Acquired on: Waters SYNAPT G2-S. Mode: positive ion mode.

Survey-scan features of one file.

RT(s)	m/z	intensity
70	256.965	1.5e2
70	448.250	1.7e2
70	205.162	2.2e2
70	492.278	1.4e2
70	159.969	1.9e2
70	175.626	1.9e2
71	199.179	1.3e2
72	194.116	2.4e2
72	171.112	2.0e2
72	477.262	1.9e2
72	129.101	2.1e2
72	256.962	1.8e2
72	98.961	1.8e2
72	111.092	2.6e2
73	448.249	1.4e2
73	175.984	2.0e2
73	96.961	1.8e2
74	239.147	1.7e2
74	513.306	1.5e2
74	199.180	1.6e2
74	256.964	1.5e2
74	292.136	1.4e2
75	331.214	2.8e2
75	333.146	2.5e2
75	198.159	1.5e2
75	492.278	2.6e2
75	786.225	1.7e2
75	104.992	1.5e2
76	209.914	1.3e2
76	230.248	1.8e2
76	514.295	1.9e2
76	129.102	1.8e2
77	156.975	2.6e2
77	175.625	1.7e2
77	113.951	1.9e2
77	503.279	1.5e2
78	199.181	1.6e2
78	359.162	1.4e2
78	133.975	1.5e2
78	492.279	2.9e2
78	154.977	2.7e2
78	388.175	1.6e2
78	132.959	1.5e2
78	194.117	1.3e2
79	325.213	2.1e2
79	139.123	2.0e2
79	256.963	1.4e2
79	159.970	1.8e2
79	147.010	1.8e2
79	159.969	2.7e2
79	463.245	1.5e2
79	269.966	1.5e2
79	448.251	2.8e2
79	131.974	1.6e2
79	205.164	1.3e2
80	301.283	2.6e2
80	156.977	2.0e2
80	388.180	1.4e2
80	137.987	1.4e2
80	331.712	1.4e2
80	129.102	2.0e2
81	279.094	2.2e2
83	448.248	1.8e2
83	171.149	2.5e2
83	446.269	2.8e2
83	205.160	1.4e2
84	154.977	2.0e2
84	447.266	1.6e2
84	199.179	1.4e2
84	342.721	1.9e2
84	104.992	1.6e2
85	279.091	2.2e2
85	131.974	1.3e2
85	159.971	2.5e2
85	492.280	1.7e2
86	149.073	1.9e2
86	194.116	2.1e2
86	96.961	2.0e2
86	250.941	1.4e2
87	301.284	2.9e2
87	175.625	1.8e2
87	133.975	1.4e2
87	104.992	1.8e2
88	171.113	1.6e2
88	288.909	1.6e2
88	98.961	1.3e2
89	331.214	2.3e2
89	153.979	2.2e2
89	514.294	1.8e2
89	205.161	1.6e2
89	477.261	1.4e2
89	129.103	1.6e2
89	171.148	2.2e2
89	153.998	1.7e2
90	150.112	1.8e2
90	272.936	2.4e2
90	199.180	2.2e2
90	156.979	1.6e2
90	129.102	1.8e2
91	448.253	2.2e2
91	331.213	2.0e2
91	194.117	1.5e2
91	175.985	1.7e2
92	205.162	1.7e2
92	325.211	1.7e2
92	149.023	1.6e2
92	308.709	1.3e2
92	100.957	1.4e2
93	154.977	2.6e2
93	448.253	1.6e2
93	124.024	1.6e2
93	59.061	1.4e2
94	331.212	2.5e2
94	240.234	1.4e2
94	131.973	1.4e2
96	301.284	2.3e2
96	125.107	1.4e2
96	171.149	2.0e2
96	113.951	1.8e2
97	179.035	1.3e2
97	175.626	2.4e2
97	272.936	1.9e2
98	492.280	1.8e2
98	331.211	2.7e2
98	149.023	1.7e2
98	153.978	1.9e2
98	421.236	1.6e2
98	59.061	1.8e2
99	125.107	1.4e2
99	448.256	1.5e2
100	194.115	1.4e2
100	447.270	1.9e2
100	96.961	1.7e2
100	274.680	1.3e2
100	104.992	1.8e2
100	262.982	1.5e2
100	124.024	1.4e2
100	240.230	2.9e2
100	159.969	2.9e2
100	175.984	2.0e2
101	342.722	2.1e2
101	267.967	1.4e2
101	301.282	1.6e2
101	171.149	2.6e2
102	492.276	1.9e2
102	129.102	2.7e2
102	301.286	1.7e2
102	463.246	1.6e2
103	492.282	1.5e2
104	448.255	1.3e2
104	513.311	1.5e2
104	180.978	1.4e2
104	139.123	2.3e2
104	325.213	1.9e2
105	301.281	1.8e2
105	104.107	1.5e2
105	98.961	1.5e2
105	477.261	1.6e2
105	331.214	2.8e2
105	104.992	1.8e2
105	301.286	2.1e2
105	113.951	1.4e2
106	194.116	2.1e2
106	492.280	1.6e2
107	272.938	1.5e2
108	301.282	2.5e2
108	125.107	1.5e2
108	171.113	1.5e2
109	492.283	2.1e2
109	325.212	1.8e2
109	447.270	1.7e2
109	171.149	3.0e2
110	256.963	1.4e2
110	448.254	2.4e2
110	199.179	1.6e2
110	175.627	2.2e2
110	279.093	2.1e2
110	365.211	1.3e2
110	331.212	1.3e2
111	139.123	1.6e2
111	477.262	1.3e2
111	272.937	1.8e2
111	343.297	1.4e2
112	274.179	2.3e2
112	448.258	2.0e2
112	171.112	1.8e2
112	513.312	1.8e2
112	331.213	1.4e2
112	240.232	1.3e2
113	194.117	1.5e2
113	205.161	1.4e2
114	513.309	1.5e2
115	59.060	2.2e2
115	187.127	1.4e2
115	448.257	2.0e2
115	240.232	2.0e2
115	153.979	1.5e2
115	199.181	1.4e2
116	156.975	1.4e2
116	149.023	1.6e2
